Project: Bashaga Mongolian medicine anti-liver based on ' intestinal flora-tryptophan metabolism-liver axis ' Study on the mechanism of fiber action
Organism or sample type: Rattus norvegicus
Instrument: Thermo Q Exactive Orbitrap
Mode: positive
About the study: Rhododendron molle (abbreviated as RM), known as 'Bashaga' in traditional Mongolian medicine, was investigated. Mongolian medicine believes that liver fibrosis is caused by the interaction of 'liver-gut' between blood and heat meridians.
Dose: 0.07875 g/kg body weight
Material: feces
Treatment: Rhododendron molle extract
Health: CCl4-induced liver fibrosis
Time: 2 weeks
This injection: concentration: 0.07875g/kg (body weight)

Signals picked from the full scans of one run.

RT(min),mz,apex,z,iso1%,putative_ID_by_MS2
10.38,385.3466,2.6e6,1,36,
10.41,326.3053,1.8e7,1,19,
10.41,369.3516,1.5e7,1,29,C27H45+
10.45,295.2632,1.4e7,1,20,
10.45,263.2370,8.5e6,-,-,
10.45,181.0145,6.6e6,1,7,
10.45,132.5314,3.6e6,-,-,
10.45,207.0175,3.3e6,1,10,
10.45,245.2263,3.1e6,1,23,C18H29+
10.45,455.3499,2.8e6,-,-,
10.48,111.0206,4.9e7,-,-,
10.48,139.9880,3.3e7,1,5,
10.48,314.3052,8.2e6,1,22,
10.48,113.0171,2.8e6,-,-,
10.52,154.9903,1.1e7,1,4,
10.52,131.5336,9.2e6,-,-,
10.52,113.9640,2.8e6,-,-,
10.52,169.9774,2.7e6,-,-,
10.62,375.3256,1.7e7,1,25,
10.62,393.3360,6.1e6,1,29,
10.62,453.3186,4.2e6,1,20,
10.62,111.5223,4.1e6,-,-,
10.66,256.2634,9.6e6,1,18,C16H34NO+
10.66,469.3289,3.4e6,1,29,
10.66,475.2853,3.0e6,2,70,
10.70,448.2948,5.6e6,1,34,
10.70,356.3159,3.2e6,1,29,C21H42NO3+
10.70,409.3097,3.2e6,1,26,C28H41O2+
10.70,338.3416,3.0e6,1,18,C22H43NO [M+H]+
10.73,313.2735,2.7e6,-,-,
10.77,423.3620,2.5e7,1,34,
10.77,567.4008,7.3e6,1,36,
10.77,441.3727,5.7e6,1,33,
10.84,545.3843,5.2e6,2,53,
10.84,394.3311,3.9e6,1,32,
10.84,481.3653,3.2e6,-,-,
10.84,547.8622,2.8e6,2,65,
10.87,110.0205,3.2e7,-,-,
10.87,523.3717,5.8e6,2,62,
10.87,182.9853,5.6e6,-,-,
10.87,501.3585,4.8e6,2,59,
10.87,443.3516,4.8e6,-,-,
10.87,425.3415,4.4e6,-,-,C29H45O2+
10.87,525.8492,3.9e6,2,62,
10.87,503.8361,3.2e6,2,63,
10.87,423.3256,2.8e6,-,-,
10.87,110.5222,2.5e6,-,-,
10.91,455.3495,5.7e6,-,-,
10.91,734.5039,3.0e6,1,47,
10.95,393.3514,6.5e6,1,31,
10.95,282.2791,5.2e6,1,15,
10.95,690.4778,5.1e6,1,35,C36H68NO11+
10.95,646.4518,4.2e6,1,52,C34H64NO10+
10.95,371.2403,2.8e6,1,20,
10.98,411.3620,1.1e7,1,29,C29H47O+
10.98,602.4260,4.9e6,1,32,C32H60NO9+
10.98,940.6559,4.4e6,1,47,
10.98,337.1671,3.8e6,-,-,
10.98,607.3812,2.7e6,1,36,
10.98,463.3029,2.5e6,1,30,
11.02,499.3396,1.7e7,1,31,
11.02,896.6297,5.1e6,1,57,
11.02,497.3603,3.6e6,1,35,
11.02,479.3465,2.5e6,2,54,
11.05,501.2976,7.0e6,-,-,
11.05,459.3469,6.4e6,1,36,
11.05,852.6035,6.4e6,1,53,
11.05,481.8232,2.7e6,2,54,
11.05,857.5586,2.6e6,1,49,
11.09,808.5774,7.2e6,1,57,
11.09,813.5325,3.3e6,1,45,
11.13,270.2791,4.9e6,-,-,
11.16,720.5249,7.0e6,1,39,
11.16,369.2976,4.7e6,-,-,
11.16,484.3523,3.5e6,1,39,
11.16,765.5553,3.2e6,1,26,
11.16,769.5063,2.8e6,1,49,
11.20,297.2787,9.3e7,1,21,
11.20,265.2525,2.8e7,1,20,C18H33O+
11.20,247.2420,9.4e6,1,20,C18H31+
11.20,283.2631,8.6e6,-,-,
11.20,315.2893,6.2e6,-,-,C19H39O3+
11.23,336.2895,2.4e7,1,21,C21H38NO2+
11.23,676.4985,4.5e6,1,41,C36H70NO10+
11.23,632.4729,3.7e6,1,41,C34H66NO9+
11.23,848.6293,3.0e6,1,42,C42H90NO15+
11.27,764.5510,6.2e6,-,-,
11.27,483.3812,5.6e6,1,27,
11.27,804.6032,4.2e6,1,53,
11.27,425.3777,4.0e6,1,28,C30H49O+
11.27,465.3705,2.5e6,1,40,
11.30,591.4593,1.1e7,1,36,
11.30,569.4773,5.3e6,1,39,
11.34,760.5774,4.8e6,1,43,
11.34,377.2291,2.7e6,-,-,
11.38,335.2555,1.1e7,1,18,
11.38,313.2736,7.8e6,1,22,
11.38,716.5510,5.7e6,1,44,
11.38,413.3413,4.5e6,1,32,C28H45O2+
11.38,273.2575,3.2e6,-,-,
11.38,299.2581,3.2e6,-,-,C18H35O3+
11.41,672.5252,5.7e6,1,38,
11.41,429.3727,2.6e6,1,30,
11.45,628.4989,5.4e6,1,38,
11.45,370.3316,4.1e6,-,-,
11.48,584.4730,6.2e6,1,30,
11.52,328.3209,2.3e7,1,21,
11.52,540.4470,6.1e6,1,28,C28H62NO8+
11.52,483.3082,2.8e6,-,-,
11.52,545.4022,2.6e6,1,37,
11.56,468.3211,9.4e6,1,32,
11.56,496.4209,4.5e6,1,28,
11.56,284.2948,3.4e6,-,-,
11.56,501.3760,3.2e6,1,29,
11.56,446.3389,3.0e6,-,-,
11.59,411.3620,7.7e7,1,31,C29H47O+
11.59,393.3514,1.2e7,1,29,
11.59,308.2947,6.9e6,1,24,
11.59,413.3237,4.4e6,1,22,
11.59,369.2976,4.3e6,1,20,
11.59,457.3499,3.9e6,1,27,
11.59,217.1952,3.7e6,-,-,C16H25+
11.59,452.3947,3.6e6,1,28,
11.59,189.1639,3.5e6,-,-,
11.59,347.3156,2.6e6,1,20,
11.63,400.3786,2.9e6,1,24,
11.66,485.3602,1.8e7,1,32,
11.66,427.3570,1.4e7,1,31,
11.73,471.3560,4.0e6,1,32,
11.73,396.3472,3.3e6,1,27,C24H46NO3+
11.77,403.3570,6.0e6,1,32,C27H47O2+
11.77,445.3676,4.1e6,1,35,C29H49O3+
11.77,338.3415,3.7e6,1,24,C22H44NO+
11.77,421.3675,2.8e6,-,-,C27H49O3+
11.84,409.3463,2.9e7,1,33,C29H45O+
11.84,427.3570,2.8e7,1,31,C29H47O2+
11.84,629.4172,7.9e6,1,37,
11.84,406.3291,6.2e6,1,25,
11.84,465.3187,5.5e6,1,28,
11.84,483.3814,3.7e6,1,32,
11.87,371.2404,2.8e6,-,-,
11.87,675.5160,2.5e6,1,45,
12.05,284.2947,2.6e6,-,-,
12.09,459.3468,8.6e6,1,42,C29H47O4+
12.09,617.4749,5.6e6,1,43,
12.09,482.3368,4.6e6,-,-,
12.20,433.2848,3.0e7,1,26,
12.20,432.2775,6.4e6,-,-,
12.20,417.2538,3.7e6,-,-,
12.27,416.3648,2.6e6,1,31,
12.34,409.3465,3.2e6,-,-,C29H45O+
12.37,465.3705,9.3e6,1,32,
12.37,407.3673,6.1e6,1,34,C30H47+
12.41,284.2948,5.7e7,1,18,
12.62,310.3104,4.8e6,1,23,
12.66,628.1943,2.8e6,-,-,
12.73,425.3779,3.0e6,1,34,C30H49O+
12.80,463.3546,3.8e6,-,-,
12.91,605.4748,7.9e6,1,31,
12.91,583.4929,3.0e6,-,-,
